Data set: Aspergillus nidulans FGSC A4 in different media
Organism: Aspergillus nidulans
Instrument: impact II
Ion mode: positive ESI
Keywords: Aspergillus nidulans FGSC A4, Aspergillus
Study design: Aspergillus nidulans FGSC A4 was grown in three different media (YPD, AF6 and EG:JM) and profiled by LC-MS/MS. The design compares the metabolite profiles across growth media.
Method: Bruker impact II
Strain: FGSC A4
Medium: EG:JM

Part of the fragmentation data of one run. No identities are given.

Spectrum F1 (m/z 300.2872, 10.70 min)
m/z 135.1116 RelativeIntensity 16
m/z 169.1166 RelativeIntensity 44
m/z 183.1330 RelativeIntensity 24
m/z 189.8597 RelativeIntensity 16
m/z 212.2322 RelativeIntensity 24
m/z 242.2434 RelativeIntensity 27
m/z 256.2592 RelativeIntensity 24
m/z 282.2763 RelativeIntensity 100
m/z 283.2599 RelativeIntensity 52
m/z 283.2805 RelativeIntensity 29

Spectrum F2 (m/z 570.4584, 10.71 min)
m/z 133.0800 RelativeIntensity 100
m/z 177.1069 RelativeIntensity 92
m/z 221.1339 RelativeIntensity 15
m/z 247.2023 RelativeIntensity 33
m/z 283.1728 RelativeIntensity 17
m/z 284.2920 RelativeIntensity 36
m/z 291.2288 RelativeIntensity 58
m/z 327.1985 RelativeIntensity 20
m/z 371.2257 RelativeIntensity 56
m/z 504.5137 RelativeIntensity 18

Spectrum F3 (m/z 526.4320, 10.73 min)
m/z 133.0798 RelativeIntensity 100
m/z 165.0854 RelativeIntensity 22
m/z 177.1070 RelativeIntensity 78
m/z 239.1449 RelativeIntensity 19
m/z 247.2016 RelativeIntensity 28
m/z 283.1727 RelativeIntensity 23
m/z 291.2293 RelativeIntensity 42
m/z 327.1993 RelativeIntensity 74
m/z 328.2026 RelativeIntensity 16
m/z 359.2053 RelativeIntensity 17

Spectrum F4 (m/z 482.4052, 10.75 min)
m/z 133.0799 RelativeIntensity 91
m/z 177.1068 RelativeIntensity 72
m/z 195.1178 RelativeIntensity 18
m/z 223.0595 RelativeIntensity 20
m/z 239.1448 RelativeIntensity 34
m/z 247.2013 RelativeIntensity 8
m/z 281.0480 RelativeIntensity 17
m/z 283.1725 RelativeIntensity 100
m/z 284.1758 RelativeIntensity 12
m/z 480.5139 RelativeIntensity 99

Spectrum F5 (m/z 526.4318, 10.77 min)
m/z 133.0798 RelativeIntensity 100
m/z 165.0860 RelativeIntensity 19
m/z 177.1069 RelativeIntensity 88
m/z 221.1336 RelativeIntensity 17
m/z 239.1449 RelativeIntensity 18
m/z 247.2025 RelativeIntensity 33
m/z 283.1719 RelativeIntensity 22
m/z 291.2293 RelativeIntensity 39
m/z 327.1994 RelativeIntensity 75
m/z 359.2050 RelativeIntensity 21

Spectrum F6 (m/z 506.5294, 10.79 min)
m/z 239.2331 RelativeIntensity 8
m/z 256.2599 RelativeIntensity 12
m/z 266.2812 RelativeIntensity 28
m/z 267.2849 RelativeIntensity 5
m/z 268.2968 RelativeIntensity 99
m/z 269.3000 RelativeIntensity 20
m/z 318.2381 RelativeIntensity 2
m/z 380.3872 RelativeIntensity 2
m/z 504.5139 RelativeIntensity 10
m/z 506.5298 RelativeIntensity 100

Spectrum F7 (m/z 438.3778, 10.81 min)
m/z 133.0798 RelativeIntensity 80
m/z 134.0832 RelativeIntensity 9
m/z 151.0911 RelativeIntensity 16
m/z 154.1165 RelativeIntensity 11
m/z 171.1439 RelativeIntensity 5
m/z 177.1069 RelativeIntensity 40
m/z 195.1180 RelativeIntensity 27
m/z 239.1450 RelativeIntensity 100
m/z 240.1484 RelativeIntensity 14
m/z 247.2016 RelativeIntensity 5

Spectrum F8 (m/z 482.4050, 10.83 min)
m/z 133.0798 RelativeIntensity 36
m/z 165.0854 RelativeIntensity 12
m/z 177.1071 RelativeIntensity 24
m/z 209.1122 RelativeIntensity 6
m/z 239.1452 RelativeIntensity 9
m/z 247.2022 RelativeIntensity 12
m/z 283.1727 RelativeIntensity 28
m/z 291.2286 RelativeIntensity 10
m/z 315.1772 RelativeIntensity 7
m/z 480.5138 RelativeIntensity 100

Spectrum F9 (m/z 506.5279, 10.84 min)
m/z 239.2330 RelativeIntensity 8
m/z 256.2602 RelativeIntensity 10
m/z 266.2812 RelativeIntensity 25
m/z 267.2844 RelativeIntensity 5
m/z 268.2970 RelativeIntensity 98
m/z 269.3006 RelativeIntensity 20
m/z 270.3050 RelativeIntensity 2
m/z 422.4348 RelativeIntensity 2
m/z 504.5138 RelativeIntensity 9
m/z 506.5301 RelativeIntensity 100

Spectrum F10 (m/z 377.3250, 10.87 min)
m/z 133.0800 RelativeIntensity 41
m/z 137.1019 RelativeIntensity 40
m/z 151.0906 RelativeIntensity 19
m/z 170.0053 RelativeIntensity 19
m/z 190.0804 RelativeIntensity 84
m/z 190.1551 RelativeIntensity 26
m/z 195.1172 RelativeIntensity 100
m/z 283.2603 RelativeIntensity 19
m/z 332.2173 RelativeIntensity 70
m/z 333.2217 RelativeIntensity 21

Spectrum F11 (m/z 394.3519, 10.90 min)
m/z 133.0797 RelativeIntensity 76
m/z 149.0180 RelativeIntensity 19
m/z 151.0900 RelativeIntensity 19
m/z 158.1484 RelativeIntensity 74
m/z 177.1068 RelativeIntensity 19
m/z 195.1174 RelativeIntensity 100
m/z 256.2606 RelativeIntensity 21
m/z 296.2917 RelativeIntensity 20
m/z 361.3083 RelativeIntensity 19
m/z 379.3135 RelativeIntensity 20

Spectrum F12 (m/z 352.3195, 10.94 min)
m/z 135.1106 RelativeIntensity 53
m/z 151.0912 RelativeIntensity 74
m/z 153.1225 RelativeIntensity 40
m/z 159.1123 RelativeIntensity 35
m/z 161.1264 RelativeIntensity 43
m/z 172.1103 RelativeIntensity 44
m/z 194.1099 RelativeIntensity 60
m/z 204.0833 RelativeIntensity 100
m/z 236.1216 RelativeIntensity 63
m/z 350.2267 RelativeIntensity 42

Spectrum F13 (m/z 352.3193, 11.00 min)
m/z 137.1012 RelativeIntensity 100
m/z 151.1047 RelativeIntensity 35
m/z 167.1386 RelativeIntensity 59
m/z 194.1107 RelativeIntensity 90
m/z 204.0836 RelativeIntensity 37
m/z 236.1206 RelativeIntensity 35
m/z 248.1218 RelativeIntensity 47
m/z 254.8650 RelativeIntensity 45
m/z 349.1819 RelativeIntensity 49
m/z 350.2277 RelativeIntensity 75

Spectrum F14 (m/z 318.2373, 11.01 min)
m/z 133.9244 RelativeIntensity 28
m/z 149.1265 RelativeIntensity 16
m/z 154.9964 RelativeIntensity 17
m/z 172.1272 RelativeIntensity 16
m/z 219.1704 RelativeIntensity 29
m/z 233.8519 RelativeIntensity 21
m/z 255.2284 RelativeIntensity 100
m/z 256.2617 RelativeIntensity 33
m/z 298.2712 RelativeIntensity 18
m/z 318.2402 RelativeIntensity 32

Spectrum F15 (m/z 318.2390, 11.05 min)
m/z 133.9241 RelativeIntensity 20
m/z 155.1017 RelativeIntensity 17
m/z 170.0053 RelativeIntensity 21
m/z 203.1384 RelativeIntensity 17
m/z 219.1698 RelativeIntensity 44
m/z 233.8517 RelativeIntensity 18
m/z 255.2285 RelativeIntensity 78
m/z 256.2599 RelativeIntensity 100
m/z 257.2656 RelativeIntensity 30
m/z 318.2377 RelativeIntensity 30

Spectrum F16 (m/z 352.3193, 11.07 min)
m/z 137.1013 RelativeIntensity 79
m/z 159.1112 RelativeIntensity 69
m/z 180.0929 RelativeIntensity 84
m/z 194.1099 RelativeIntensity 100
m/z 222.1037 RelativeIntensity 50
m/z 236.1211 RelativeIntensity 65
m/z 248.1208 RelativeIntensity 83
m/z 254.8644 RelativeIntensity 48
m/z 349.1833 RelativeIntensity 82
m/z 350.2285 RelativeIntensity 61

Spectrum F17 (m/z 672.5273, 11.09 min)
m/z 133.0801 RelativeIntensity 100
m/z 177.1071 RelativeIntensity 87
m/z 221.1339 RelativeIntensity 28
m/z 280.2620 RelativeIntensity 27
m/z 302.2429 RelativeIntensity 82
m/z 318.2381 RelativeIntensity 66
m/z 334.2330 RelativeIntensity 26
m/z 350.2281 RelativeIntensity 29
m/z 366.2598 RelativeIntensity 42
m/z 459.2798 RelativeIntensity 36

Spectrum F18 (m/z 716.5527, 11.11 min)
m/z 133.0802 RelativeIntensity 94
m/z 177.1071 RelativeIntensity 100
m/z 221.1338 RelativeIntensity 27
m/z 279.2289 RelativeIntensity 21
m/z 310.1566 RelativeIntensity 84
m/z 311.1615 RelativeIntensity 30
m/z 313.2712 RelativeIntensity 75
m/z 318.2373 RelativeIntensity 34
m/z 366.2596 RelativeIntensity 33
m/z 503.3065 RelativeIntensity 32

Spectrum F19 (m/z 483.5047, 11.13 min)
m/z 133.0802 RelativeIntensity 7
m/z 177.1068 RelativeIntensity 4
m/z 226.2481 RelativeIntensity 3
m/z 256.2599 RelativeIntensity 5
m/z 277.2133 RelativeIntensity 5
m/z 279.2300 RelativeIntensity 4
m/z 283.1726 RelativeIntensity 6
m/z 480.5144 RelativeIntensity 100
m/z 481.5181 RelativeIntensity 41
m/z 483.5060 RelativeIntensity 40

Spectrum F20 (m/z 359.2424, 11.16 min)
m/z 241.0186 RelativeIntensity 28
m/z 256.2606 RelativeIntensity 100
m/z 275.1981 RelativeIntensity 29
m/z 293.2089 RelativeIntensity 33
m/z 316.2229 RelativeIntensity 32
m/z 318.2381 RelativeIntensity 77
m/z 321.3134 RelativeIntensity 24
m/z 338.3393 RelativeIntensity 59
m/z 355.2809 RelativeIntensity 44
m/z 356.2839 RelativeIntensity 32

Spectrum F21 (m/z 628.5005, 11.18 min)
m/z 133.0800 RelativeIntensity 37
m/z 177.1070 RelativeIntensity 37
m/z 195.1331 RelativeIntensity 17
m/z 221.1336 RelativeIntensity 13
m/z 279.2290 RelativeIntensity 10
m/z 318.2382 RelativeIntensity 100
m/z 319.2418 RelativeIntensity 18
m/z 334.2333 RelativeIntensity 18
m/z 336.2489 RelativeIntensity 16
m/z 415.2530 RelativeIntensity 18

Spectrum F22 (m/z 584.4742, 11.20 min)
m/z 133.0799 RelativeIntensity 89
m/z 177.1071 RelativeIntensity 100
m/z 221.1339 RelativeIntensity 16
m/z 256.2600 RelativeIntensity 22
m/z 283.1718 RelativeIntensity 18
m/z 290.2073 RelativeIntensity 15
m/z 318.2386 RelativeIntensity 19
m/z 327.2000 RelativeIntensity 22
m/z 371.2263 RelativeIntensity 67
m/z 372.2302 RelativeIntensity 15

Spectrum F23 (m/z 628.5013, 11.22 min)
m/z 133.0800 RelativeIntensity 21
m/z 177.1069 RelativeIntensity 22
m/z 195.1333 RelativeIntensity 20
m/z 280.2603 RelativeIntensity 10
m/z 296.2552 RelativeIntensity 7
m/z 318.2382 RelativeIntensity 100
m/z 319.2413 RelativeIntensity 20
m/z 334.2333 RelativeIntensity 16
m/z 336.2488 RelativeIntensity 14
m/z 415.2535 RelativeIntensity 13

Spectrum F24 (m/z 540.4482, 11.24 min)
m/z 133.0799 RelativeIntensity 78
m/z 177.1068 RelativeIntensity 76
m/z 221.1341 RelativeIntensity 10
m/z 239.1452 RelativeIntensity 26
m/z 256.2601 RelativeIntensity 100
m/z 257.2632 RelativeIntensity 22
m/z 282.2763 RelativeIntensity 57
m/z 283.1726 RelativeIntensity 21
m/z 327.1993 RelativeIntensity 79
m/z 328.2023 RelativeIntensity 10

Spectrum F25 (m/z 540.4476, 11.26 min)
m/z 133.0799 RelativeIntensity 100
m/z 177.1069 RelativeIntensity 73
m/z 221.1341 RelativeIntensity 16
m/z 239.1447 RelativeIntensity 22
m/z 256.2602 RelativeIntensity 96
m/z 257.2632 RelativeIntensity 19
m/z 282.2763 RelativeIntensity 57
m/z 283.1727 RelativeIntensity 29
m/z 283.2789 RelativeIntensity 17
m/z 327.1994 RelativeIntensity 82

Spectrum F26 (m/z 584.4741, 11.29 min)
m/z 133.0801 RelativeIntensity 55
m/z 177.1072 RelativeIntensity 42
m/z 256.2605 RelativeIntensity 100
m/z 257.2635 RelativeIntensity 18
m/z 282.2758 RelativeIntensity 16
m/z 311.2924 RelativeIntensity 18
m/z 313.2715 RelativeIntensity 20
m/z 371.2262 RelativeIntensity 35
m/z 544.5104 RelativeIntensity 16
m/z 582.5840 RelativeIntensity 22

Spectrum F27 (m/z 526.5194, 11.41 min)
m/z 133.0806 RelativeIntensity 5
m/z 177.1068 RelativeIntensity 4
m/z 270.2764 RelativeIntensity 82
m/z 271.2798 RelativeIntensity 15
m/z 283.2605 RelativeIntensity 78
m/z 284.2637 RelativeIntensity 15
m/z 288.2879 RelativeIntensity 4
m/z 506.5305 RelativeIntensity 8
m/z 507.5328 RelativeIntensity 4
m/z 526.5203 RelativeIntensity 100

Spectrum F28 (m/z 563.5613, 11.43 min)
m/z 149.1272 RelativeIntensity 3
m/z 198.1806 RelativeIntensity 3
m/z 247.2384 RelativeIntensity 29
m/z 248.2421 RelativeIntensity 5
m/z 265.2498 RelativeIntensity 28
m/z 266.2531 RelativeIntensity 6
m/z 282.2765 RelativeIntensity 100
m/z 283.2801 RelativeIntensity 20
m/z 284.2903 RelativeIntensity 6
m/z 504.5145 RelativeIntensity 3

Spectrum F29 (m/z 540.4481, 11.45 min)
m/z 133.0798 RelativeIntensity 19
m/z 177.1074 RelativeIntensity 15
m/z 247.2384 RelativeIntensity 7
m/z 256.2604 RelativeIntensity 100
m/z 257.2634 RelativeIntensity 22
m/z 265.2500 RelativeIntensity 7
m/z 282.2762 RelativeIntensity 44
m/z 283.2609 RelativeIntensity 23
m/z 284.2619 RelativeIntensity 5
m/z 327.1982 RelativeIntensity 11

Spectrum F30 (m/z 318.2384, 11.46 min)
m/z 121.0941 RelativeIntensity 13
m/z 147.1110 RelativeIntensity 13
m/z 155.1011 RelativeIntensity 25
m/z 155.9903 RelativeIntensity 19
m/z 219.1703 RelativeIntensity 32
m/z 255.2290 RelativeIntensity 100
m/z 256.2328 RelativeIntensity 16
m/z 256.2602 RelativeIntensity 71
m/z 315.1740 RelativeIntensity 16
m/z 318.2385 RelativeIntensity 59

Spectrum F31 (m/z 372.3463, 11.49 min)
m/z 283.2598 RelativeIntensity 25
m/z 311.2919 RelativeIntensity 100
m/z 312.2952 RelativeIntensity 21
m/z 324.3239 RelativeIntensity 28
m/z 325.3274 RelativeIntensity 7
m/z 354.3351 RelativeIntensity 25
m/z 368.3864 RelativeIntensity 6
m/z 368.4234 RelativeIntensity 47
m/z 369.2956 RelativeIntensity 19
m/z 369.4273 RelativeIntensity 32

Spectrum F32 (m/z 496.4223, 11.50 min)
m/z 133.0801 RelativeIntensity 54
m/z 177.1069 RelativeIntensity 43
m/z 239.1448 RelativeIntensity 15
m/z 245.2234 RelativeIntensity 15
m/z 262.2494 RelativeIntensity 46
m/z 263.2350 RelativeIntensity 17
m/z 280.2597 RelativeIntensity 14
m/z 283.1722 RelativeIntensity 65
m/z 492.5138 RelativeIntensity 17
m/z 494.5300 RelativeIntensity 100

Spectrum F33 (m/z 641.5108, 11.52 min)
m/z 155.1011 RelativeIntensity 40
m/z 170.1120 RelativeIntensity 26
m/z 220.1265 RelativeIntensity 32
m/z 245.2230 RelativeIntensity 50
m/z 263.2339 RelativeIntensity 65
m/z 279.2290 RelativeIntensity 22
m/z 280.2608 RelativeIntensity 66
m/z 283.2609 RelativeIntensity 20
m/z 311.2918 RelativeIntensity 24
m/z 318.2378 RelativeIntensity 100

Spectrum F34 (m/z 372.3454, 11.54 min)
m/z 283.2603 RelativeIntensity 26
m/z 311.2925 RelativeIntensity 64
m/z 312.2950 RelativeIntensity 18
m/z 324.3237 RelativeIntensity 36
m/z 325.3278 RelativeIntensity 10
m/z 354.3346 RelativeIntensity 26
m/z 368.4236 RelativeIntensity 48
m/z 369.2958 RelativeIntensity 100
m/z 369.4268 RelativeIntensity 34
m/z 370.2999 RelativeIntensity 28

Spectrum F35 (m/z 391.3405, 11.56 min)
m/z 133.0800 RelativeIntensity 58
m/z 149.0171 RelativeIntensity 35
m/z 156.1326 RelativeIntensity 41
m/z 158.1485 RelativeIntensity 100
m/z 182.0915 RelativeIntensity 35
m/z 195.1169 RelativeIntensity 33
m/z 256.2588 RelativeIntensity 37
m/z 296.3280 RelativeIntensity 28
m/z 388.3910 RelativeIntensity 22
m/z 389.2480 RelativeIntensity 32

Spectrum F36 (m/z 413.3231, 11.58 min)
m/z 155.9904 RelativeIntensity 2
m/z 156.1327 RelativeIntensity 11
m/z 158.0054 RelativeIntensity 2
m/z 170.0049 RelativeIntensity 4
m/z 172.0010 RelativeIntensity 2
m/z 172.1642 RelativeIntensity 2
m/z 174.1436 RelativeIntensity 4
m/z 184.0219 RelativeIntensity 5
m/z 198.0381 RelativeIntensity 5
m/z 413.3231 RelativeIntensity 100

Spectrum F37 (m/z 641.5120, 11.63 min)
m/z 155.1011 RelativeIntensity 36
m/z 170.1124 RelativeIntensity 27
m/z 220.1262 RelativeIntensity 24
m/z 245.2225 RelativeIntensity 63
m/z 263.2340 RelativeIntensity 85
m/z 279.2290 RelativeIntensity 26
m/z 280.2606 RelativeIntensity 85
m/z 283.2604 RelativeIntensity 28
m/z 311.2918 RelativeIntensity 25
m/z 318.2381 RelativeIntensity 100

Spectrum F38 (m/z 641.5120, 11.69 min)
m/z 155.1010 RelativeIntensity 21
m/z 170.1125 RelativeIntensity 20
m/z 220.1261 RelativeIntensity 27
m/z 245.2225 RelativeIntensity 49
m/z 263.2340 RelativeIntensity 67
m/z 280.2607 RelativeIntensity 76
m/z 283.2602 RelativeIntensity 40
m/z 311.2921 RelativeIntensity 34
m/z 318.2381 RelativeIntensity 100
m/z 319.2415 RelativeIntensity 24

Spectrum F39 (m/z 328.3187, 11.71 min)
m/z 133.0949 RelativeIntensity 14
m/z 179.1378 RelativeIntensity 12
m/z 215.8852 RelativeIntensity 16
m/z 217.8804 RelativeIntensity 11
m/z 270.2764 RelativeIntensity 12
m/z 284.2916 RelativeIntensity 11
m/z 310.3079 RelativeIntensity 100
m/z 311.2924 RelativeIntensity 51
m/z 312.2945 RelativeIntensity 12
m/z 326.3759 RelativeIntensity 55

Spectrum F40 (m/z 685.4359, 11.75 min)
m/z 495.2658 RelativeIntensity 6
m/z 496.2694 RelativeIntensity 18
m/z 497.2723 RelativeIntensity 4
m/z 551.3289 RelativeIntensity 8
m/z 552.3325 RelativeIntensity 26
m/z 553.3362 RelativeIntensity 10
m/z 608.3949 RelativeIntensity 21
m/z 609.3985 RelativeIntensity 8
m/z 664.4588 RelativeIntensity 5
m/z 685.4370 RelativeIntensity 100

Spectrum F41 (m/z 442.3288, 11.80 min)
m/z 133.0795 RelativeIntensity 12
m/z 156.1327 RelativeIntensity 44
m/z 170.0056 RelativeIntensity 10
m/z 177.1071 RelativeIntensity 7
m/z 184.1648 RelativeIntensity 19
m/z 283.2611 RelativeIntensity 7
m/z 352.6765 RelativeIntensity 100
m/z 353.1780 RelativeIntensity 38
m/z 353.6751 RelativeIntensity 41
m/z 354.1765 RelativeIntensity 20

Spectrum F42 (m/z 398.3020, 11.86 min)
m/z 142.1172 RelativeIntensity 17
m/z 156.1331 RelativeIntensity 53
m/z 157.1363 RelativeIntensity 17
m/z 158.1482 RelativeIntensity 96
m/z 256.2602 RelativeIntensity 32
m/z 283.2596 RelativeIntensity 42
m/z 311.2920 RelativeIntensity 78
m/z 312.2947 RelativeIntensity 15
m/z 396.3825 RelativeIntensity 22
m/z 396.4186 RelativeIntensity 100

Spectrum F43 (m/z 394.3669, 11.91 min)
m/z 138.1227 RelativeIntensity 6
m/z 142.1168 RelativeIntensity 9
m/z 156.1326 RelativeIntensity 100
m/z 157.1360 RelativeIntensity 8
m/z 158.1486 RelativeIntensity 57
m/z 195.1183 RelativeIntensity 9
m/z 256.2609 RelativeIntensity 28
m/z 284.2923 RelativeIntensity 17
m/z 379.3141 RelativeIntensity 6
m/z 394.3677 RelativeIntensity 6

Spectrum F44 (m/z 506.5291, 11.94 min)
m/z 239.2331 RelativeIntensity 7
m/z 256.2603 RelativeIntensity 9
m/z 266.2813 RelativeIntensity 19
m/z 267.2847 RelativeIntensity 4
m/z 268.2969 RelativeIntensity 97
m/z 269.3004 RelativeIntensity 18
m/z 270.3042 RelativeIntensity 2
m/z 408.4191 RelativeIntensity 2
m/z 504.5142 RelativeIntensity 8
m/z 506.5299 RelativeIntensity 100

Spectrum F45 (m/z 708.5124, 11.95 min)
m/z 366.2598 RelativeIntensity 7
m/z 495.2666 RelativeIntensity 34
m/z 496.2700 RelativeIntensity 10
m/z 551.3292 RelativeIntensity 90
m/z 552.3326 RelativeIntensity 36
m/z 607.3921 RelativeIntensity 100
m/z 608.3959 RelativeIntensity 42
m/z 609.3979 RelativeIntensity 9
m/z 663.4553 RelativeIntensity 39
m/z 664.4581 RelativeIntensity 19

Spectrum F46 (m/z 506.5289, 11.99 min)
m/z 239.2330 RelativeIntensity 7
m/z 256.2601 RelativeIntensity 8
m/z 266.2811 RelativeIntensity 18
m/z 267.2845 RelativeIntensity 4
m/z 268.2967 RelativeIntensity 94
m/z 269.3002 RelativeIntensity 17
m/z 270.3042 RelativeIntensity 2
m/z 394.4030 RelativeIntensity 2
m/z 504.5140 RelativeIntensity 7
m/z 506.5297 RelativeIntensity 100

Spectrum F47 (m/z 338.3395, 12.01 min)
m/z 135.1101 RelativeIntensity 43
m/z 149.1263 RelativeIntensity 32
m/z 154.1173 RelativeIntensity 27
m/z 206.1110 RelativeIntensity 42
m/z 220.1262 RelativeIntensity 100
m/z 240.2284 RelativeIntensity 26
m/z 243.2067 RelativeIntensity 26
m/z 261.2184 RelativeIntensity 26
m/z 295.2723 RelativeIntensity 28
m/z 336.2487 RelativeIntensity 51

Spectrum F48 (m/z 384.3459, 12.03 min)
m/z 144.1324 RelativeIntensity 50
m/z 149.1267 RelativeIntensity 43
m/z 190.0810 RelativeIntensity 61
m/z 208.9912 RelativeIntensity 100
m/z 241.0178 RelativeIntensity 96
m/z 303.3018 RelativeIntensity 46
m/z 324.3235 RelativeIntensity 53
m/z 338.3401 RelativeIntensity 62
m/z 341.3023 RelativeIntensity 42
m/z 382.4026 RelativeIntensity 61

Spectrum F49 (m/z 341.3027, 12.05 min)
m/z 121.0960 RelativeIntensity 58
m/z 135.1105 RelativeIntensity 74
m/z 147.1111 RelativeIntensity 51
m/z 149.1267 RelativeIntensity 51
m/z 161.1274 RelativeIntensity 69
m/z 240.2279 RelativeIntensity 100
m/z 245.2226 RelativeIntensity 40
m/z 280.2608 RelativeIntensity 49
m/z 283.2609 RelativeIntensity 80
m/z 284.2914 RelativeIntensity 64

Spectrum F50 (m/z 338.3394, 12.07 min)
m/z 121.0956 RelativeIntensity 32
m/z 135.1108 RelativeIntensity 44
m/z 149.1271 RelativeIntensity 30
m/z 163.1421 RelativeIntensity 32
m/z 206.1107 RelativeIntensity 47
m/z 220.1266 RelativeIntensity 100
m/z 240.2274 RelativeIntensity 27
m/z 261.2184 RelativeIntensity 36
m/z 280.2603 RelativeIntensity 38
m/z 295.2722 RelativeIntensity 30

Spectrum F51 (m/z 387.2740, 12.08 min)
m/z 282.2758 RelativeIntensity 7
m/z 303.3020 RelativeIntensity 16
m/z 304.3061 RelativeIntensity 5
m/z 321.3131 RelativeIntensity 28
m/z 322.3167 RelativeIntensity 8
m/z 338.3399 RelativeIntensity 81
m/z 339.3427 RelativeIntensity 21
m/z 383.3114 RelativeIntensity 6
m/z 383.3700 RelativeIntensity 8
m/z 385.2912 RelativeIntensity 100

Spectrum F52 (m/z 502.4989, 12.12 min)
m/z 239.2330 RelativeIntensity 8
m/z 256.2600 RelativeIntensity 9
m/z 264.2654 RelativeIntensity 3
m/z 266.2811 RelativeIntensity 25
m/z 267.2848 RelativeIntensity 4
m/z 268.2967 RelativeIntensity 100
m/z 269.3004 RelativeIntensity 9
m/z 394.4032 RelativeIntensity 2
m/z 408.4193 RelativeIntensity 2
m/z 422.4348 RelativeIntensity 2

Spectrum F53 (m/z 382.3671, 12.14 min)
m/z 144.1325 RelativeIntensity 100
m/z 145.1361 RelativeIntensity 9
m/z 190.0813 RelativeIntensity 15
m/z 190.1541 RelativeIntensity 7
m/z 256.2607 RelativeIntensity 14
m/z 324.3234 RelativeIntensity 8
m/z 334.2325 RelativeIntensity 4
m/z 336.2498 RelativeIntensity 5
m/z 338.3391 RelativeIntensity 5
m/z 382.3669 RelativeIntensity 49

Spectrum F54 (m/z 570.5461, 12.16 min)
m/z 283.2604 RelativeIntensity 100
m/z 284.2636 RelativeIntensity 19
m/z 284.2916 RelativeIntensity 6
m/z 311.2922 RelativeIntensity 94
m/z 312.2955 RelativeIntensity 21
m/z 313.2982 RelativeIntensity 2
m/z 341.3031 RelativeIntensity 5
m/z 433.2454 RelativeIntensity 4
m/z 435.2417 RelativeIntensity 3
m/z 570.5466 RelativeIntensity 15

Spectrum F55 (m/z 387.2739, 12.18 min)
m/z 241.0177 RelativeIntensity 39
m/z 303.3017 RelativeIntensity 16
m/z 321.3128 RelativeIntensity 24
m/z 338.3398 RelativeIntensity 71
m/z 339.3436 RelativeIntensity 21
m/z 341.1969 RelativeIntensity 19
m/z 341.3029 RelativeIntensity 52
m/z 383.3700 RelativeIntensity 83
m/z 384.3732 RelativeIntensity 26
m/z 385.2912 RelativeIntensity 100

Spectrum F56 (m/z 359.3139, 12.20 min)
m/z 121.0953 RelativeIntensity 94
m/z 123.1112 RelativeIntensity 86
m/z 131.0788 RelativeIntensity 79
m/z 135.1099 RelativeIntensity 77
m/z 149.0906 RelativeIntensity 78
m/z 163.1059 RelativeIntensity 75
m/z 177.1225 RelativeIntensity 78
m/z 316.2214 RelativeIntensity 81
m/z 318.2380 RelativeIntensity 98
m/z 357.2607 RelativeIntensity 100

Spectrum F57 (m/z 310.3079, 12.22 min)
m/z 121.0955 RelativeIntensity 55
m/z 125.0904 RelativeIntensity 28
m/z 128.1010 RelativeIntensity 24
m/z 135.1107 RelativeIntensity 86
m/z 149.1266 RelativeIntensity 73
m/z 163.1426 RelativeIntensity 30
m/z 247.2019 RelativeIntensity 66
m/z 268.2970 RelativeIntensity 100
m/z 270.2763 RelativeIntensity 30
m/z 310.3083 RelativeIntensity 26

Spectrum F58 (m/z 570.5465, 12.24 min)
m/z 133.0798 RelativeIntensity 1
m/z 283.2602 RelativeIntensity 100
m/z 284.2635 RelativeIntensity 19
m/z 284.2911 RelativeIntensity 3
m/z 285.2674 RelativeIntensity 2
m/z 311.2920 RelativeIntensity 93
m/z 312.2953 RelativeIntensity 20
m/z 313.2981 RelativeIntensity 2
m/z 341.3036 RelativeIntensity 1
m/z 570.5463 RelativeIntensity 15

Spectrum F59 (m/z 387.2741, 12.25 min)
m/z 241.0177 RelativeIntensity 7
m/z 280.2603 RelativeIntensity 6
m/z 282.2758 RelativeIntensity 6
m/z 303.3019 RelativeIntensity 8
m/z 321.3129 RelativeIntensity 7
m/z 338.3399 RelativeIntensity 31
m/z 339.3428 RelativeIntensity 9
m/z 341.3032 RelativeIntensity 9
m/z 383.3702 RelativeIntensity 9
m/z 385.2909 RelativeIntensity 100

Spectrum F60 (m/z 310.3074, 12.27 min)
m/z 121.0956 RelativeIntensity 33
m/z 135.1107 RelativeIntensity 58
m/z 139.1060 RelativeIntensity 25
m/z 149.1267 RelativeIntensity 46
m/z 155.1007 RelativeIntensity 26
m/z 179.1374 RelativeIntensity 31
m/z 247.2018 RelativeIntensity 100
m/z 256.2600 RelativeIntensity 26
m/z 268.2968 RelativeIntensity 59
m/z 270.2756 RelativeIntensity 51

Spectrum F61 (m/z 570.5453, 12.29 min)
m/z 133.0798 RelativeIntensity 2
m/z 177.1070 RelativeIntensity 3
m/z 283.2601 RelativeIntensity 100
m/z 284.2633 RelativeIntensity 17
m/z 284.2917 RelativeIntensity 4
m/z 285.2668 RelativeIntensity 2
m/z 311.2919 RelativeIntensity 90
m/z 312.2953 RelativeIntensity 19
m/z 313.2971 RelativeIntensity 3
m/z 570.5459 RelativeIntensity 15

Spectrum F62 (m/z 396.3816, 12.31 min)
m/z 138.1217 RelativeIntensity 3
m/z 156.1326 RelativeIntensity 39
m/z 157.1363 RelativeIntensity 5
m/z 158.1483 RelativeIntensity 100
m/z 159.1517 RelativeIntensity 10
m/z 256.2600 RelativeIntensity 61
m/z 257.2632 RelativeIntensity 11
m/z 311.2911 RelativeIntensity 7
m/z 393.2086 RelativeIntensity 4
m/z 396.3829 RelativeIntensity 30

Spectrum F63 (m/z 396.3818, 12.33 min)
m/z 156.1326 RelativeIntensity 32
m/z 158.1483 RelativeIntensity 100
m/z 159.1517 RelativeIntensity 12
m/z 228.2278 RelativeIntensity 3
m/z 256.2599 RelativeIntensity 71
m/z 257.2637 RelativeIntensity 12
m/z 311.2922 RelativeIntensity 5
m/z 393.2089 RelativeIntensity 3
m/z 394.3661 RelativeIntensity 3
m/z 396.3824 RelativeIntensity 33

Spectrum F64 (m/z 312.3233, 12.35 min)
m/z 121.0953 RelativeIntensity 15
m/z 135.1111 RelativeIntensity 18
m/z 149.1266 RelativeIntensity 15
m/z 179.1368 RelativeIntensity 12
m/z 247.2018 RelativeIntensity 31
m/z 255.2295 RelativeIntensity 16
m/z 256.2596 RelativeIntensity 20
m/z 268.2971 RelativeIntensity 23
m/z 270.2771 RelativeIntensity 21
m/z 312.3234 RelativeIntensity 100

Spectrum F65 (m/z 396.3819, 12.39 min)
m/z 123.1112 RelativeIntensity 2
m/z 156.1328 RelativeIntensity 7
m/z 158.1484 RelativeIntensity 100
m/z 159.1517 RelativeIntensity 11
m/z 228.2284 RelativeIntensity 2
m/z 239.2334 RelativeIntensity 1
m/z 256.2601 RelativeIntensity 39
m/z 257.2633 RelativeIntensity 6
m/z 311.2917 RelativeIntensity 1
m/z 396.3825 RelativeIntensity 30

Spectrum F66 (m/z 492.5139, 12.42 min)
m/z 239.2329 RelativeIntensity 5
m/z 242.2434 RelativeIntensity 4
m/z 242.2800 RelativeIntensity 7
m/z 254.2807 RelativeIntensity 77
m/z 255.2838 RelativeIntensity 14
m/z 256.2599 RelativeIntensity 9
m/z 268.2967 RelativeIntensity 40
m/z 269.3002 RelativeIntensity 7
m/z 478.4982 RelativeIntensity 4
m/z 492.5139 RelativeIntensity 100

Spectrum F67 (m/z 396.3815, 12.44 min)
m/z 123.1107 RelativeIntensity 1
m/z 156.1323 RelativeIntensity 7
m/z 158.1483 RelativeIntensity 100
m/z 159.1517 RelativeIntensity 10
m/z 228.2281 RelativeIntensity 2
m/z 256.2601 RelativeIntensity 39
m/z 257.2632 RelativeIntensity 7
m/z 311.2916 RelativeIntensity 2
m/z 393.2086 RelativeIntensity 2
m/z 396.3826 RelativeIntensity 31

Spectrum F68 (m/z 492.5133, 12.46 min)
m/z 239.2332 RelativeIntensity 5
m/z 242.2442 RelativeIntensity 2
m/z 242.2799 RelativeIntensity 3
m/z 254.2807 RelativeIntensity 80
m/z 255.2840 RelativeIntensity 15
m/z 256.2602 RelativeIntensity 10
m/z 268.2970 RelativeIntensity 37
m/z 269.3001 RelativeIntensity 7
m/z 478.4976 RelativeIntensity 4
m/z 492.5142 RelativeIntensity 100

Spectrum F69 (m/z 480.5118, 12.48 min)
m/z 228.2283 RelativeIntensity 1
m/z 238.2489 RelativeIntensity 1
m/z 240.2648 RelativeIntensity 11
m/z 241.2682 RelativeIntensity 2
m/z 256.2601 RelativeIntensity 4
m/z 268.2968 RelativeIntensity 10
m/z 269.3003 RelativeIntensity 2
m/z 477.3136 RelativeIntensity 1
m/z 478.4984 RelativeIntensity 15
m/z 480.5140 RelativeIntensity 100

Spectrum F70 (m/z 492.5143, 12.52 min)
m/z 239.2330 RelativeIntensity 5
m/z 242.2440 RelativeIntensity 3
m/z 242.2802 RelativeIntensity 4
m/z 254.2807 RelativeIntensity 83
m/z 255.2843 RelativeIntensity 16
m/z 256.2603 RelativeIntensity 8
m/z 268.2968 RelativeIntensity 33
m/z 269.2999 RelativeIntensity 7
m/z 478.4977 RelativeIntensity 3
m/z 492.5141 RelativeIntensity 100

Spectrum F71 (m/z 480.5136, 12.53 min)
m/z 211.2010 RelativeIntensity 1
m/z 228.2278 RelativeIntensity 1
m/z 239.2331 RelativeIntensity 1
m/z 240.2644 RelativeIntensity 15
m/z 241.2681 RelativeIntensity 3
m/z 256.2597 RelativeIntensity 4
m/z 268.2967 RelativeIntensity 14
m/z 269.2999 RelativeIntensity 3
m/z 478.4979 RelativeIntensity 20
m/z 480.5135 RelativeIntensity 100

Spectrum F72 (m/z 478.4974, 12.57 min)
m/z 211.2011 RelativeIntensity 5
m/z 228.2278 RelativeIntensity 6
m/z 238.2486 RelativeIntensity 6
m/z 240.2646 RelativeIntensity 70
m/z 241.2681 RelativeIntensity 12
m/z 256.2600 RelativeIntensity 16
m/z 266.2811 RelativeIntensity 5
m/z 268.2968 RelativeIntensity 65
m/z 269.3003 RelativeIntensity 12
m/z 478.4980 RelativeIntensity 100

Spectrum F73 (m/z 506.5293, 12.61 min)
m/z 239.2328 RelativeIntensity 5
m/z 256.2599 RelativeIntensity 6
m/z 257.2633 RelativeIntensity 1
m/z 266.2809 RelativeIntensity 3
m/z 268.2965 RelativeIntensity 84
m/z 269.3000 RelativeIntensity 16
m/z 270.3043 RelativeIntensity 1
m/z 408.4188 RelativeIntensity 1
m/z 504.5138 RelativeIntensity 1
m/z 506.5293 RelativeIntensity 100

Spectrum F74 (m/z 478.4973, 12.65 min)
m/z 211.2013 RelativeIntensity 5
m/z 228.2283 RelativeIntensity 6
m/z 239.2331 RelativeIntensity 5
m/z 240.2648 RelativeIntensity 69
m/z 241.2681 RelativeIntensity 12
m/z 256.2602 RelativeIntensity 15
m/z 266.2813 RelativeIntensity 3
m/z 268.2968 RelativeIntensity 62
m/z 269.3002 RelativeIntensity 12
m/z 478.4983 RelativeIntensity 100

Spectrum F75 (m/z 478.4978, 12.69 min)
m/z 211.2011 RelativeIntensity 5
m/z 228.2280 RelativeIntensity 5
m/z 239.2332 RelativeIntensity 5
m/z 240.2648 RelativeIntensity 76
m/z 241.2682 RelativeIntensity 13
m/z 256.2602 RelativeIntensity 14
m/z 268.2969 RelativeIntensity 60
m/z 269.3003 RelativeIntensity 11
m/z 347.1753 RelativeIntensity 14
m/z 478.4982 RelativeIntensity 100

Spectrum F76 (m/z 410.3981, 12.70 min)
m/z 156.1328 RelativeIntensity 21
m/z 157.1354 RelativeIntensity 2
m/z 170.1490 RelativeIntensity 3
m/z 172.1643 RelativeIntensity 100
m/z 173.1677 RelativeIntensity 9
m/z 174.1439 RelativeIntensity 11
m/z 195.1178 RelativeIntensity 3
m/z 256.2600 RelativeIntensity 7
m/z 366.3710 RelativeIntensity 5
m/z 410.3980 RelativeIntensity 15

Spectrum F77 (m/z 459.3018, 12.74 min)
m/z 235.0477 RelativeIntensity 37
m/z 236.0520 RelativeIntensity 4
m/z 291.1117 RelativeIntensity 100
m/z 292.1154 RelativeIntensity 15
m/z 347.1751 RelativeIntensity 97
m/z 348.1787 RelativeIntensity 20
m/z 455.4919 RelativeIntensity 7
m/z 457.2774 RelativeIntensity 11
m/z 457.3136 RelativeIntensity 12
m/z 457.3497 RelativeIntensity 88

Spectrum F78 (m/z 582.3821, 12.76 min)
m/z 122.0910 RelativeIntensity 39
m/z 124.0809 RelativeIntensity 89
m/z 133.0798 RelativeIntensity 25
m/z 177.1069 RelativeIntensity 24
m/z 311.2917 RelativeIntensity 24
m/z 347.1747 RelativeIntensity 20
m/z 474.3129 RelativeIntensity 49
m/z 530.3754 RelativeIntensity 27
m/z 579.3520 RelativeIntensity 100
m/z 580.3548 RelativeIntensity 41

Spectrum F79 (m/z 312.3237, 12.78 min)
m/z 121.0962 RelativeIntensity 10
m/z 131.0795 RelativeIntensity 9
m/z 135.0739 RelativeIntensity 6
m/z 163.1064 RelativeIntensity 6
m/z 247.2019 RelativeIntensity 23
m/z 248.2065 RelativeIntensity 7
m/z 255.2282 RelativeIntensity 8
m/z 256.2604 RelativeIntensity 9
m/z 270.2746 RelativeIntensity 9
m/z 312.3235 RelativeIntensity 100

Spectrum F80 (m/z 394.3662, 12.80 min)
m/z 121.0957 RelativeIntensity 2
m/z 149.0174 RelativeIntensity 4
m/z 156.1326 RelativeIntensity 40
m/z 157.1360 RelativeIntensity 4
m/z 158.1484 RelativeIntensity 100
m/z 159.1517 RelativeIntensity 10
m/z 195.1179 RelativeIntensity 3
m/z 256.2601 RelativeIntensity 19
m/z 257.2631 RelativeIntensity 4
m/z 394.3663 RelativeIntensity 4

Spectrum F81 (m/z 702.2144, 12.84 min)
m/z 223.0594 RelativeIntensity 32
m/z 266.9958 RelativeIntensity 18
m/z 281.0482 RelativeIntensity 31
m/z 341.0161 RelativeIntensity 36
m/z 355.0680 RelativeIntensity 100
m/z 356.0689 RelativeIntensity 35
m/z 357.0666 RelativeIntensity 16
m/z 359.0270 RelativeIntensity 13
m/z 371.1002 RelativeIntensity 15
m/z 429.0889 RelativeIntensity 16

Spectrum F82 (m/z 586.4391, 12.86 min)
m/z 133.0797 RelativeIntensity 26
m/z 177.1073 RelativeIntensity 17
m/z 270.2400 RelativeIntensity 18
m/z 371.2270 RelativeIntensity 17
m/z 418.2501 RelativeIntensity 18
m/z 474.3138 RelativeIntensity 100
m/z 475.3164 RelativeIntensity 36
m/z 530.3762 RelativeIntensity 52
m/z 531.3798 RelativeIntensity 16
m/z 586.4417 RelativeIntensity 10

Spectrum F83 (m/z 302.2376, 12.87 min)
m/z 212.2328 RelativeIntensity 100
m/z 213.2364 RelativeIntensity 10
m/z 254.2456 RelativeIntensity 11
m/z 264.0257 RelativeIntensity 8
m/z 283.1722 RelativeIntensity 8
m/z 298.3079 RelativeIntensity 82
m/z 299.1431 RelativeIntensity 11
m/z 299.1812 RelativeIntensity 14
m/z 299.3108 RelativeIntensity 52
m/z 300.3134 RelativeIntensity 10

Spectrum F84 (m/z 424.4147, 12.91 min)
m/z 133.0801 RelativeIntensity 3
m/z 184.0215 RelativeIntensity 3
m/z 184.1641 RelativeIntensity 3
m/z 184.2007 RelativeIntensity 3
m/z 186.1802 RelativeIntensity 100
m/z 187.1832 RelativeIntensity 12
m/z 239.1455 RelativeIntensity 2
m/z 256.2603 RelativeIntensity 14
m/z 341.2648 RelativeIntensity 5
m/z 424.4145 RelativeIntensity 13

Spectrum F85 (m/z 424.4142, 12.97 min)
m/z 133.0794 RelativeIntensity 10
m/z 184.0223 RelativeIntensity 11
m/z 184.1637 RelativeIntensity 11
m/z 186.1802 RelativeIntensity 100
m/z 187.1837 RelativeIntensity 12
m/z 239.1457 RelativeIntensity 7
m/z 256.2601 RelativeIntensity 34
m/z 257.2639 RelativeIntensity 7
m/z 341.2642 RelativeIntensity 8
m/z 424.4138 RelativeIntensity 10

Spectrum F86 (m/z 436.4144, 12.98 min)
m/z 133.0801 RelativeIntensity 33
m/z 158.0056 RelativeIntensity 12
m/z 170.0056 RelativeIntensity 13
m/z 195.1184 RelativeIntensity 18
m/z 198.1803 RelativeIntensity 100
m/z 199.1845 RelativeIntensity 14
m/z 200.1957 RelativeIntensity 36
m/z 239.1452 RelativeIntensity 29
m/z 352.1748 RelativeIntensity 12
m/z 433.2588 RelativeIntensity 14

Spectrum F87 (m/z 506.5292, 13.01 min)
m/z 239.2330 RelativeIntensity 5
m/z 256.2600 RelativeIntensity 6
m/z 257.2636 RelativeIntensity 1
m/z 266.2810 RelativeIntensity 4
m/z 268.2965 RelativeIntensity 86
m/z 269.3001 RelativeIntensity 16
m/z 270.3043 RelativeIntensity 1
m/z 408.4189 RelativeIntensity 1
m/z 504.5139 RelativeIntensity 1
m/z 506.5294 RelativeIntensity 100

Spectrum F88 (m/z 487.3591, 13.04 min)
m/z 133.0798 RelativeIntensity 2
m/z 210.1050 RelativeIntensity 3
m/z 254.2809 RelativeIntensity 3
m/z 483.5232 RelativeIntensity 10
m/z 484.3711 RelativeIntensity 1
m/z 484.5205 RelativeIntensity 2
m/z 485.3074 RelativeIntensity 2
m/z 485.3449 RelativeIntensity 4
m/z 485.3817 RelativeIntensity 6
m/z 487.3607 RelativeIntensity 100

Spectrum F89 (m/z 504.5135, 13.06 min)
m/z 239.2329 RelativeIntensity 7
m/z 256.2600 RelativeIntensity 8
m/z 266.2809 RelativeIntensity 14
m/z 267.2844 RelativeIntensity 3
m/z 268.2965 RelativeIntensity 100
m/z 269.3000 RelativeIntensity 18
m/z 270.3044 RelativeIntensity 1
m/z 394.4028 RelativeIntensity 1
m/z 408.4190 RelativeIntensity 1
m/z 504.5138 RelativeIntensity 4

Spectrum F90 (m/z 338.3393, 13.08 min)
m/z 121.0953 RelativeIntensity 43
m/z 135.1104 RelativeIntensity 100
m/z 149.1269 RelativeIntensity 76
m/z 153.1214 RelativeIntensity 57
m/z 163.1418 RelativeIntensity 56
m/z 220.1270 RelativeIntensity 78
m/z 233.2224 RelativeIntensity 39
m/z 279.2286 RelativeIntensity 43
m/z 296.3273 RelativeIntensity 82
m/z 338.3387 RelativeIntensity 63

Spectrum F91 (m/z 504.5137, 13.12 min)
m/z 239.2329 RelativeIntensity 8
m/z 256.2599 RelativeIntensity 10
m/z 264.2653 RelativeIntensity 2
m/z 266.2809 RelativeIntensity 31
m/z 267.2844 RelativeIntensity 6
m/z 268.2965 RelativeIntensity 100
m/z 269.3000 RelativeIntensity 17
m/z 394.4031 RelativeIntensity 2
m/z 408.4187 RelativeIntensity 2
m/z 504.5138 RelativeIntensity 9

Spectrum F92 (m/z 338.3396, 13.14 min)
m/z 121.0953 RelativeIntensity 42
m/z 135.1110 RelativeIntensity 100
m/z 149.1264 RelativeIntensity 45
m/z 220.1260 RelativeIntensity 53
m/z 233.2222 RelativeIntensity 48
m/z 251.2337 RelativeIntensity 39
m/z 261.2180 RelativeIntensity 44
m/z 278.2440 RelativeIntensity 43
m/z 279.2295 RelativeIntensity 51
m/z 336.2480 RelativeIntensity 84

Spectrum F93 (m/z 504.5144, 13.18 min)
m/z 239.2330 RelativeIntensity 8
m/z 256.2602 RelativeIntensity 10
m/z 264.2656 RelativeIntensity 3
m/z 266.2811 RelativeIntensity 39
m/z 267.2845 RelativeIntensity 7
m/z 268.2967 RelativeIntensity 100
m/z 269.3003 RelativeIntensity 17
m/z 394.4032 RelativeIntensity 2
m/z 408.4189 RelativeIntensity 2
m/z 504.5142 RelativeIntensity 11

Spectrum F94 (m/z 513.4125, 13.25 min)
m/z 133.0803 RelativeIntensity 4
m/z 177.1069 RelativeIntensity 5
m/z 269.2996 RelativeIntensity 9
m/z 270.3043 RelativeIntensity 8
m/z 271.3068 RelativeIntensity 4
m/z 280.2606 RelativeIntensity 4
m/z 341.3028 RelativeIntensity 5
m/z 509.5446 RelativeIntensity 26
m/z 510.5496 RelativeIntensity 7
m/z 513.4129 RelativeIntensity 100

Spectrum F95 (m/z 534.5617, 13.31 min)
m/z 239.2340 RelativeIntensity 4
m/z 256.2595 RelativeIntensity 4
m/z 268.2967 RelativeIntensity 7
m/z 296.3283 RelativeIntensity 58
m/z 297.3316 RelativeIntensity 14
m/z 298.2717 RelativeIntensity 4
m/z 531.3536 RelativeIntensity 3
m/z 531.3871 RelativeIntensity 50
m/z 532.3907 RelativeIntensity 18
m/z 534.5612 RelativeIntensity 100

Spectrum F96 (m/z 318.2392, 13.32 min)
m/z 155.9902 RelativeIntensity 54
m/z 169.9818 RelativeIntensity 27
m/z 170.0061 RelativeIntensity 30
m/z 173.0038 RelativeIntensity 31
m/z 212.0534 RelativeIntensity 48
m/z 240.0852 RelativeIntensity 28
m/z 255.2285 RelativeIntensity 92
m/z 302.2467 RelativeIntensity 30
m/z 315.1756 RelativeIntensity 100
m/z 318.2372 RelativeIntensity 98

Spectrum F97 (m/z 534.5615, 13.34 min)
m/z 239.2333 RelativeIntensity 3
m/z 256.2601 RelativeIntensity 4
m/z 268.2974 RelativeIntensity 8
m/z 296.3285 RelativeIntensity 56
m/z 297.3320 RelativeIntensity 13
m/z 363.7882 RelativeIntensity 3
m/z 531.3529 RelativeIntensity 3
m/z 531.3872 RelativeIntensity 52
m/z 532.3904 RelativeIntensity 18
m/z 534.5614 RelativeIntensity 100

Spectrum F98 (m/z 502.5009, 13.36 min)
m/z 239.2330 RelativeIntensity 8
m/z 256.2600 RelativeIntensity 10
m/z 264.2653 RelativeIntensity 6
m/z 266.2811 RelativeIntensity 33
m/z 267.2844 RelativeIntensity 6
m/z 268.2966 RelativeIntensity 100
m/z 269.3001 RelativeIntensity 10
m/z 394.4029 RelativeIntensity 2
m/z 408.4185 RelativeIntensity 2
m/z 422.4347 RelativeIntensity 2

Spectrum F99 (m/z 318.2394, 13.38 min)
m/z 155.9884 RelativeIntensity 42
m/z 168.0049 RelativeIntensity 41
m/z 170.0065 RelativeIntensity 35
m/z 196.0377 RelativeIntensity 30
m/z 213.0592 RelativeIntensity 30
m/z 219.1710 RelativeIntensity 41
m/z 255.2302 RelativeIntensity 85
m/z 310.1790 RelativeIntensity 36
m/z 315.1752 RelativeIntensity 99
m/z 318.2392 RelativeIntensity 100

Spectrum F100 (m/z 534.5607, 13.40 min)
m/z 239.2327 RelativeIntensity 3
m/z 256.2602 RelativeIntensity 4
m/z 268.2964 RelativeIntensity 9
m/z 280.2605 RelativeIntensity 3
m/z 296.3284 RelativeIntensity 58
m/z 297.3318 RelativeIntensity 14
m/z 363.7887 RelativeIntensity 3
m/z 531.3875 RelativeIntensity 50
m/z 532.3914 RelativeIntensity 18
m/z 534.5616 RelativeIntensity 100
